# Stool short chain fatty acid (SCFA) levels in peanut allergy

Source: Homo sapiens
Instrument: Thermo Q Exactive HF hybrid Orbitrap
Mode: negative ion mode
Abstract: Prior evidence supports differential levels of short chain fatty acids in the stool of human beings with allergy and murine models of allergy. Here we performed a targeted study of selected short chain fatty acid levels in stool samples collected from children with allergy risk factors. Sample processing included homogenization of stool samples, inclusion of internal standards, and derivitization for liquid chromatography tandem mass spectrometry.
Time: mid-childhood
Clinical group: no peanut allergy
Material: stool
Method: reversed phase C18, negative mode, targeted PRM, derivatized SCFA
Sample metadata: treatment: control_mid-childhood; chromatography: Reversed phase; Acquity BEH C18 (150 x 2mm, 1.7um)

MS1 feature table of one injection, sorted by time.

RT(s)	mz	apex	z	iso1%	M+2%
496	421.8831	2.4e4	-	-	-
496	291.8833	1.2e4	-	-	-
496	356.1615	9.2e3	-	-	-
496	292.9864	8.5e3	-	-	-
497	235.8605	8.1e3	-	-	-
497	297.1162	2.6e4	-	-	-
497	162.8379	7.1e3	-	-	-
497	297.9004	1.3e4	-	-	-
497	271.1548	7.7e3	-	-	-
497	266.9942	7.5e3	-	-	-
497	369.1373	8.8e3	-	-	-
497	187.8726	8.7e3	-	-	-
497	248.8867	7.9e3	-	-	-
497	164.0454	6.7e3	-	-	-
498	461.0690	1.1e4	-	-	-
498	242.8743	1.0e4	-	-	-
498	286.9079	8.7e3	-	-	-
498	363.0422	7.2e3	-	-	-
498	245.1753	6.9e3	-	-	-
498	299.0260	1.8e4	-	-	-
498	361.0706	1.4e4	-	-	-
498	209.0117	6.6e3	-	-	-
498	387.8758	6.5e3	-	-	-
498	243.1596	6.2e3	-	-	-
498	335.0932	7.2e3	-	-	-
498	244.8970	7.0e3	-	-	-
499	365.8885	1.0e4	-	-	-
499	248.0672	8.3e3	-	-	-
499	219.8619	7.0e3	-	-	-
499	240.9103	6.3e3	-	-	-
499	309.8560	6.1e3	-	-	-
499	280.0935	1.9e4	-	-	-
499	215.1281	7.8e3	-	-	-
499	200.9972	6.8e3	-	-	-
499	215.0666	6.2e3	-	-	-
499	425.1249	1.6e4	-	-	-
499	224.9121	8.5e3	-	-	-
499	186.1126	6.3e3	-	-	-
500	209.8330	1.7e4	-	-	-
500	298.8869	1.6e4	-	-	-
